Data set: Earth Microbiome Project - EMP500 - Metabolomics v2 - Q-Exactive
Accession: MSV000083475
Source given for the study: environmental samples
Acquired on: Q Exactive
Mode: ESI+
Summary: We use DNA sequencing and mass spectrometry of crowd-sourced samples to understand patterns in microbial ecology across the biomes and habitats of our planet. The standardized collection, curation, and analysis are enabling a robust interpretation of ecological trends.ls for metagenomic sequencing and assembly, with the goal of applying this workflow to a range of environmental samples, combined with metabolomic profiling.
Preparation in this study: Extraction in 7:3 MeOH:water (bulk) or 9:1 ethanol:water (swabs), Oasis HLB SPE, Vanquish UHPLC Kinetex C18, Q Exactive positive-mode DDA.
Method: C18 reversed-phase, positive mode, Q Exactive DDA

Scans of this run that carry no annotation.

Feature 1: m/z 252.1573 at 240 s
Trace, up to 5%: 213.1322, 201.0807, 185.0851, 175.1183, 166.7979, 56.9653. Minor, 5 to 25%: 229.0748, 203.0948. Major, 25 to 60%: 247.0848. Dominant, over 60%: 252.1567.

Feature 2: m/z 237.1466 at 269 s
Trace, up to 5%: 65.0423. Minor, 5 to 25%: 149.0236. Major, 25 to 60%: 193.0497. Dominant, over 60%: 237.1462.

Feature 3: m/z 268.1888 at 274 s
Trace, up to 5%: 57.0560. Minor, 5 to 25%: 263.0803, 245.0701, 227.0588, 212.8571, 82.9448, 71.9472, 69.0299, 55.0787. Dominant, over 60%: 268.1893, 250.1779.

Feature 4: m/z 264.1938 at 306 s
Minor, 5 to 25%: 89.9636, 75.0658. Dominant, over 60%: 264.1931.

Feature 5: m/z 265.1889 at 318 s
Minor, 5 to 25%: 193.0831, 152.1891, 149.0710, 137.0955, 133.1005, 123.1168, 117.0698, 81.0704, 71.9308. Dominant, over 60%: 265.1895.

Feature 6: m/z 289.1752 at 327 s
Trace, up to 5%: 271.1708, 149.8798, 109.1011. Minor, 5 to 25%: 220.9342. Major, 25 to 60%: 90.9767. Dominant, over 60%: 289.1751.

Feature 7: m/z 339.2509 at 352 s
Trace, up to 5%: 69.0707. Dominant, over 60%: 339.2507.

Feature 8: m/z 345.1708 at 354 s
Minor, 5 to 25%: 209.1878, 162.1789. Major, 25 to 60%: 176.9829. Dominant, over 60%: 345.1702, 158.9721.

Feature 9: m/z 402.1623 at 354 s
Trace, up to 5%: 345.7106, 110.9756. Minor, 5 to 25%: 402.1593, 397.1570, 361.1751, 246.9796, 192.9482, 146.9965, 128.9859. Major, 25 to 60%: 361.1359. Dominant, over 60%: 379.1458, 228.9691, 210.9584.

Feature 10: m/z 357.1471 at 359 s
Trace, up to 5%: 328.5548, 109.2182, 72.4505, 56.8615, 54.8590. Dominant, over 60%: 357.1482.

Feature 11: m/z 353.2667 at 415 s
Trace, up to 5%: 54.0151. Minor, 5 to 25%: 335.2955, 271.0267, 267.0381, 242.9520, 149.1324, 142.9386, 135.1168, 121.1012, 117.1225, 112.9913, 109.1011, 107.0853, 95.0855, 93.0698, 90.9766, 83.0854, 81.0702, 80.9481, 71.0859, 69.0699, 67.0545, 57.0706, 55.0253. Dominant, over 60%: 353.2665.

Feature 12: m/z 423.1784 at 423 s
Trace, up to 5%: 405.1676, 254.9910, 116.9920, 109.9409, 95.0104. Minor, 5 to 25%: 110.9486, 77.9690. Major, 25 to 60%: 351.1578, 182.9698, 62.9821. Dominant, over 60%: 423.1787.

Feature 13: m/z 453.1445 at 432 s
Trace, up to 5%: 281.1863, 226.0090, 192.1772, 141.8842, 129.0207, 119.9810, 57.9662. Minor, 5 to 25%: 249.1798, 231.1696. Major, 25 to 60%: 317.1696. Dominant, over 60%: 62.9822.

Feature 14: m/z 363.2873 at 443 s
Trace, up to 5%: 359.9870, 312.0518, 268.3089, 238.2872, 56.9770. Minor, 5 to 25%: 226.9515. Major, 25 to 60%: 158.9642, 90.9767. Dominant, over 60%: 363.2872.

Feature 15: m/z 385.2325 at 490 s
Minor, 5 to 25%: 249.1802, 231.1695. Major, 25 to 60%: 385.2312. Dominant, over 60%: 62.9822.

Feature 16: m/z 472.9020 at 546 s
Trace, up to 5%: 348.3957, 220.8690, 98.0790. Major, 25 to 60%: 417.2570, 305.1299, 249.0670, 200.9523. Dominant, over 60%: 361.1931, 64.9778.

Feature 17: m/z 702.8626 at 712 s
Minor, 5 to 25%: 362.9259, 294.9378, 91.8672. Major, 25 to 60%: 158.9641, 90.9767. Dominant, over 60%: 226.9515.

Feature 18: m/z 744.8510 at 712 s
Trace, up to 5%: 404.9168. Minor, 5 to 25%: 226.9513, 90.9765. Major, 25 to 60%: 336.9269, 64.9778. Dominant, over 60%: 200.9521.

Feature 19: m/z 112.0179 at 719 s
Minor, 5 to 25%: 106.9629. Major, 25 to 60%: 98.0072. Dominant, over 60%: 89.0020, 88.9524, 70.9421.

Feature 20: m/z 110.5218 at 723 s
Minor, 5 to 25%: 97.0095, 96.0092, 90.9476, 88.0041, 77.9989. Dominant, over 60%: 87.0041.

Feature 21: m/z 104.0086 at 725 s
Minor, 5 to 25%: 99.0033, 78.9972, 60.9869. Major, 25 to 60%: 62.9294. Dominant, over 60%: 97.0076.
